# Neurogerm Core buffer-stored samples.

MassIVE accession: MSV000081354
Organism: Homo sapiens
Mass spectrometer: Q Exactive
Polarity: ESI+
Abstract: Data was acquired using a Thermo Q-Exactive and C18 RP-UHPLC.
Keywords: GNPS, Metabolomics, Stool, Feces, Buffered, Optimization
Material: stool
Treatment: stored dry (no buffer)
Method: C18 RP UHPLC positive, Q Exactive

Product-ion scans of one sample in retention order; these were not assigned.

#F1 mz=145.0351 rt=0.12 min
56.965 4
84.960 100
97.008 6
99.044 3
102.970 27
120.981 15
121.966 9
122.019 85

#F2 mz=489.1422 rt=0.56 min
84.081 4
86.096 4
129.102 4
130.041 24
152.023 42
242.100 29
270.031 100
271.035 4

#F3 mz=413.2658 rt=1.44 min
53.893 7
58.999 7
70.065 10
84.081 8
86.097 9
239.898 9
291.338 7
301.141 16
413.266 100

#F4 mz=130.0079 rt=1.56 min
77.999 6
84.081 6
87.004 100
88.953 7
96.009 14
97.008 29
107.951 5
113.964 35
120.024 7
125.961 8

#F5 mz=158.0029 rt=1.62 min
55.935 23
90.948 6
97.008 39
106.992 36
125.003 100
125.961 8
128.951 28
135.945 15
146.961 22
153.956 12

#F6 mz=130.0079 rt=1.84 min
84.081 6
86.007 5
87.004 100
88.953 8
96.009 14
97.008 30
107.950 5
113.964 39
120.024 8
125.961 8

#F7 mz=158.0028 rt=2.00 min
55.935 26
97.008 37
97.065 9
106.992 37
125.003 100
125.961 8
128.951 27
135.945 14
146.961 21
153.956 13

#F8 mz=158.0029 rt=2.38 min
55.935 19
78.997 5
97.008 38
106.992 37
125.003 100
125.961 7
128.951 24
135.945 12
146.961 20
153.956 10

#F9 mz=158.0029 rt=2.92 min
55.935 18
78.997 6
97.008 41
106.992 40
125.003 100
125.961 5
128.951 21
135.945 12
146.961 20
153.956 9

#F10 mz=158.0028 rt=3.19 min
55.935 19
90.948 4
97.008 37
106.992 34
125.003 100
125.961 6
128.951 21
135.945 11
146.961 17
153.956 9

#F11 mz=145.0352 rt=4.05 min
62.929 4
81.014 16
84.960 29
86.096 9
90.020 12
97.008 5
102.970 7
120.981 4
121.966 23
122.019 100

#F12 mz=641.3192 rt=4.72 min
162.092 15
180.102 27
206.082 25
223.108 100
224.092 26
224.111 18
301.154 20
429.165 11
431.181 8
516.235 28

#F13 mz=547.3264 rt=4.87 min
69.034 12
83.086 4
255.149 80
256.154 5
271.142 4
367.202 4
422.244 100
423.247 7
525.267 3
547.323 56

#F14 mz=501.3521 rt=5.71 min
69.070 2
95.086 3
107.967 64
140.068 2
196.001 2
337.272 3
415.276 3
433.281 5
437.075 2
501.357 100

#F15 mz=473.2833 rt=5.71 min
80.948 100
437.264 14
449.258 4
455.272 4
473.289 28

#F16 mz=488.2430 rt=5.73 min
96.044 5
96.922 12
409.183 13
411.198 100
412.199 11
427.192 16
429.156 4
429.209 85
430.210 10
447.221 11

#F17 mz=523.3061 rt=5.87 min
81.070 5
120.956 12
147.117 4
165.091 5
293.688 4
407.329 100
408.331 18
425.338 41
426.342 5
443.349 7

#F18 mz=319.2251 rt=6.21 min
80.948 32
99.120 7
170.875 6
319.224 100

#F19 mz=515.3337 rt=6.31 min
80.948 10
86.896 8
90.977 14
98.041 7
126.107 7
158.964 9
165.091 14
409.885 8
457.481 9
515.329 100

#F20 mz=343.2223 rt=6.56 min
73.945 5
80.948 20
90.977 9
96.941 5
105.033 28
163.075 41
240.233 6
260.762 6
343.222 100

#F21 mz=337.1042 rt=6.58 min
80.064 6
80.948 10
87.876 6
167.948 6
190.864 6
280.902 7
289.820 6
337.105 100

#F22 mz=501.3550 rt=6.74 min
89.060 5
90.976 8
124.039 4
501.353 100

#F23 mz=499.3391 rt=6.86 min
90.977 9
109.101 1
158.964 7
226.952 7
317.242 1
335.253 3
431.247 1
481.329 16
482.328 3
499.336 100

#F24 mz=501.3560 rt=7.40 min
80.948 4
82.945 4
90.977 22
90.982 4
92.913 3
189.901 3
322.336 4
501.353 100

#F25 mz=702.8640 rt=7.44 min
90.977 52
158.964 53
226.952 100
362.926 17

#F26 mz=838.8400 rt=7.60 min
90.977 33
158.964 45
226.951 100
308.894 3
362.926 18
430.914 6

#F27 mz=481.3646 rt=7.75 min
80.948 4
90.977 15
128.901 3
129.988 3
157.962 3
158.964 5
165.091 12
481.366 100

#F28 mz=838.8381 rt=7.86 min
90.977 37
158.964 58
226.952 100
294.938 4
362.924 18
430.914 13

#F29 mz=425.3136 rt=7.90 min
56.919 2
76.106 3
90.977 28
91.891 3
137.178 3
160.054 4
161.960 3
220.935 13
288.921 5
425.313 100

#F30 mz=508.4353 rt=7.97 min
69.070 10
90.977 52
149.096 4
158.964 20
165.091 100
203.107 5
205.123 9
226.952 15
427.357 61
428.360 5
